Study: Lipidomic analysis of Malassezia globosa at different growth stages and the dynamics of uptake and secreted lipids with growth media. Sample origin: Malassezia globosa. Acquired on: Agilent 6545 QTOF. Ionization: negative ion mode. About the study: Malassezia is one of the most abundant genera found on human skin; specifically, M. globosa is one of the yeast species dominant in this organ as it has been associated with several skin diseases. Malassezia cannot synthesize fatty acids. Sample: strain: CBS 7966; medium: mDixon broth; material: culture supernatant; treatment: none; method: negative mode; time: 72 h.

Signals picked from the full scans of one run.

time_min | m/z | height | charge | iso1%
20.07 | 532.320 | 1.3e3 | - | -
20.07 | 457.301 | 1.1e3 | - | -
20.07 | 557.369 | 1.0e3 | - | -
20.09 | 156.014 | 1.3e3 | - | -
20.09 | 461.330 | 1.4e3 | - | -
20.10 | 429.304 | 1.6e3 | - | -
20.10 | 825.630 | 1.4e3 | - | -
20.10 | 558.332 | 9.8e2 | - | -
20.11 | 139.007 | 1.9e3 | - | -
20.12 | 134.895 | 1.4e3 | - | -
20.13 | 175.003 | 2.5e3 | - | -
20.14 | 415.324 | 1.3e3 | - | -
20.15 | 148.008 | 1.0e3 | - | -
20.16 | 248.971 | 1.3e3 | - | -
20.16 | 219.028 | 1.1e3 | - | -
20.16 | 472.386 | 9.4e2 | - | -
20.16 | 203.016 | 2.0e3 | - | -
20.17 | 530.321 | 1.6e3 | - | -
20.18 | 234.026 | 1.1e3 | - | -
20.19 | 105.017 | 1.0e3 | - | -
20.20 | 207.010 | 1.5e3 | - | -
20.20 | 559.327 | 1.1e3 | - | -
20.22 | 248.963 | 1.0e3 | - | -
20.22 | 173.006 | 9.5e2 | - | -
20.24 | 284.269 | 1.2e3 | - | -
20.25 | 503.322 | 1.1e3 | - | -
20.25 | 142.925 | 1.0e3 | - | -
20.25 | 415.321 | 1.9e3 | - | -
20.26 | 309.175 | 1.0e3 | - | -
20.27 | 418.326 | 1.1e3 | - | -
20.27 | 335.013 | 1.1e3 | - | -
20.29 | 458.318 | 1.2e3 | - | -
20.30 | 133.009 | 1.8e3 | - | -
20.30 | 149.005 | 1.5e3 | - | -
20.30 | 112.007 | 1.1e3 | - | -
20.31 | 513.328 | 1.2e3 | - | -
20.31 | 175.873 | 1.1e3 | - | -
20.32 | 144.052 | 1.1e3 | - | -
20.32 | 460.333 | 1.1e3 | - | -
20.32 | 490.317 | 9.9e2 | - | -
20.33 | 118.997 | 1.4e3 | - | -
20.33 | 249.021 | 9.4e2 | - | -
20.34 | 129.021 | 1.4e3 | - | -
20.34 | 769.623 | 1.1e3 | - | -
20.34 | 312.173 | 1.1e3 | - | -
20.35 | 174.007 | 2.0e3 | - | -
20.36 | 154.984 | 9.6e2 | - | -
20.37 | 416.327 | 1.9e3 | - | -
20.37 | 501.307 | 1.1e3 | - | -
20.37 | 475.308 | 9.5e2 | - | -
20.37 | 413.309 | 9.5e2 | - | -
20.38 | 284.269 | 1.1e3 | - | -
20.39 | 206.014 | 1.1e3 | - | -
20.39 | 119.025 | 1.1e3 | - | -
20.39 | 116.928 | 1.7e3 | - | -
20.39 | 415.320 | 1.7e3 | - | -
20.39 | 132.013 | 1.5e3 | - | -
20.39 | 146.012 | 1.4e3 | - | -
20.40 | 490.312 | 1.0e3 | - | -
20.40 | 257.938 | 1.0e3 | - | -
20.43 | 128.999 | 1.2e3 | - | -
20.44 | 428.307 | 1.0e3 | - | -
20.45 | 248.971 | 1.1e3 | - | -
20.45 | 982.989 | 1.6e3 | - | -
20.46 | 955.970 | 1.5e3 | - | -
20.46 | 556.373 | 9.4e2 | - | -
20.46 | 1380.319 | 2.1e3 | 1 | 112
20.46 | 297.048 | 1.2e3 | - | -
20.47 | 265.148 | 1.7e3 | - | -
20.47 | 1493.314 | 1.3e3 | 1 | 132
20.48 | 1379.316 | 1.7e3 | - | -
20.48 | 132.013 | 1.3e3 | - | -
20.48 | 104.001 | 1.3e3 | - | -
20.48 | 371.067 | 1.2e3 | - | -
20.49 | 248.024 | 9.9e2 | - | -
20.50 | 158.976 | 9.9e2 | - | -
20.50 | 321.211 | 9.7e2 | - | -
20.50 | 132.868 | 1.3e3 | - | -
20.50 | 532.319 | 1.2e3 | - | -
20.51 | 177.002 | 1.0e3 | - | -
20.51 | 339.328 | 9.5e2 | - | -
20.52 | 313.081 | 1.1e3 | - | -
20.54 | 415.316 | 1.3e3 | - | -
20.55 | 231.015 | 1.1e3 | - | -
20.55 | 542.322 | 9.8e2 | - | -
20.56 | 275.057 | 1.2e3 | - | -
20.57 | 313.079 | 2.4e3 | 1 | 31
20.57 | 187.004 | 2.2e3 | - | -
20.57 | 223.029 | 2.2e3 | - | -
20.57 | 291.052 | 1.4e3 | - | -
20.57 | 128.001 | 1.1e3 | - | -
20.57 | 1685.395 | 1.0e3 | 1 | 126
20.58 | 429.269 | 1.2e3 | - | -
20.58 | 201.056 | 1.0e3 | - | -
20.58 | 204.000 | 2.0e3 | - | -
20.58 | 105.017 | 1.9e3 | - | -
20.58 | 274.060 | 1.1e3 | - | -
20.59 | 459.315 | 1.9e3 | - | -
20.59 | 218.053 | 1.5e3 | - | -
20.59 | 783.565 | 1.4e3 | - | -
20.60 | 186.007 | 2.2e3 | - | -
20.60 | 457.300 | 1.6e3 | 1 | 31
20.60 | 558.316 | 9.9e2 | - | -
20.60 | 813.599 | 9.6e2 | 1 | 63
20.61 | 290.055 | 1.5e3 | - | -
20.61 | 156.014 | 1.2e3 | - | -
20.61 | 128.998 | 1.2e3 | - | -
20.61 | 232.013 | 1.6e3 | - | -
20.61 | 191.000 | 1.0e3 | - | -
20.61 | 261.004 | 9.7e2 | - | -
20.62 | 104.021 | 1.1e3 | - | -
20.62 | 115.002 | 1.4e3 | - | -
20.65 | 145.049 | 1.5e3 | - | -
20.66 | 472.316 | 1.1e3 | - | -
20.70 | 543.318 | 1.3e3 | - | -
20.71 | 128.998 | 1.2e3 | - | -
20.72 | 147.009 | 1.7e3 | - | -
20.73 | 415.317 | 1.6e3 | - | -
20.73 | 118.001 | 9.3e2 | - | -
20.76 | 248.971 | 1.1e3 | - | -
20.76 | 218.032 | 1.1e3 | - | -
20.76 | 418.328 | 1.1e3 | - | -
20.78 | 607.461 | 9.5e2 | 1 | 43
20.78 | 134.894 | 1.6e3 | - | -
20.78 | 157.011 | 1.3e3 | - | -
20.79 | 461.330 | 1.1e3 | - | -
20.80 | 490.322 | 9.4e2 | - | -
20.81 | 157.015 | 1.6e3 | - | -
20.81 | 144.052 | 9.6e2 | - | -
20.81 | 326.189 | 1.5e3 | - | -
20.82 | 134.865 | 1.2e3 | - | -
20.83 | 529.324 | 1.0e3 | - | -
20.83 | 501.307 | 1.1e3 | - | -
20.85 | 381.233 | 1.1e3 | - | -
20.86 | 284.269 | 1.3e3 | - | -
20.86 | 220.028 | 9.6e2 | - | -
20.87 | 339.328 | 9.9e2 | - | -
20.89 | 340.205 | 9.3e2 | - | -
20.90 | 116.928 | 1.5e3 | - | -
20.91 | 429.304 | 1.4e3 | - | -
20.91 | 219.028 | 1.1e3 | - | -
20.92 | 147.009 | 1.8e3 | - | -
20.92 | 461.329 | 1.1e3 | - | -
20.95 | 235.023 | 9.5e2 | - | -
20.95 | 824.632 | 9.4e2 | - | -
20.96 | 170.833 | 9.4e2 | - | -
20.97 | 248.971 | 1.1e3 | - | -
20.97 | 234.026 | 1.1e3 | - | -
20.98 | 461.331 | 1.1e3 | - | -
20.98 | 104.997 | 1.8e3 | - | -
20.98 | 462.315 | 1.3e3 | - | -
20.98 | 559.328 | 1.2e3 | - | -
20.99 | 118.000 | 1.2e3 | - | -
21.00 | 312.173 | 1.1e3 | - | -
21.00 | 516.324 | 2.2e3 | - | -
21.00 | 112.007 | 1.1e3 | - | -
21.01 | 148.008 | 9.7e2 | - | -
21.01 | 784.707 | 9.6e2 | - | -
21.02 | 413.310 | 9.4e2 | - | -
21.02 | 566.382 | 9.3e2 | - | -
21.03 | 218.928 | 1.6e3 | - | -
21.06 | 163.003 | 1.3e3 | - | -
21.06 | 142.925 | 1.1e3 | - | -
21.09 | 701.585 | 9.6e2 | - | -
21.09 | 825.630 | 1.5e3 | - | -
21.09 | 162.007 | 1.1e3 | - | -
21.09 | 559.313 | 9.5e2 | - | -
21.10 | 490.318 | 1.3e3 | - | -
21.12 | 335.013 | 9.3e2 | - | -
21.13 | 257.937 | 1.0e3 | - | -
21.13 | 144.052 | 9.4e2 | - | -
21.14 | 313.079 | 2.1e3 | - | -
21.14 | 472.316 | 1.0e3 | - | -
21.14 | 312.174 | 9.4e2 | - | -
21.14 | 204.017 | 1.9e3 | - | -
21.14 | 149.005 | 1.3e3 | - | -
21.14 | 1762.414 | 1.1e3 | - | -
21.15 | 203.016 | 1.7e3 | - | -
21.15 | 371.066 | 1.3e3 | - | -
21.15 | 1759.414 | 9.6e2 | 1 | 92
21.16 | 224.029 | 1.1e3 | - | -
21.16 | 1453.336 | 2.3e3 | 1 | 102
21.17 | 559.328 | 9.6e2 | - | -
21.17 | 1763.413 | 9.3e2 | - | -
21.17 | 297.048 | 1.6e3 | - | -
21.18 | 1567.332 | 1.6e3 | 1 | 121
21.18 | 462.313 | 1.3e3 | - | -
21.18 | 501.309 | 9.3e2 | - | -
21.19 | 129.021 | 1.3e3 | - | -
21.19 | 532.319 | 1.0e3 | - | -
21.21 | 982.992 | 1.2e3 | - | -
21.21 | 235.023 | 9.8e2 | - | -
21.21 | 415.318 | 1.6e3 | - | -
21.22 | 381.233 | 1.2e3 | - | -
21.23 | 112.007 | 1.3e3 | - | -
21.23 | 458.317 | 1.1e3 | - | -
21.23 | 146.012 | 1.4e3 | - | -
21.23 | 132.013 | 1.4e3 | - | -
21.23 | 558.331 | 1.0e3 | - | -
21.24 | 513.330 | 1.3e3 | - | -
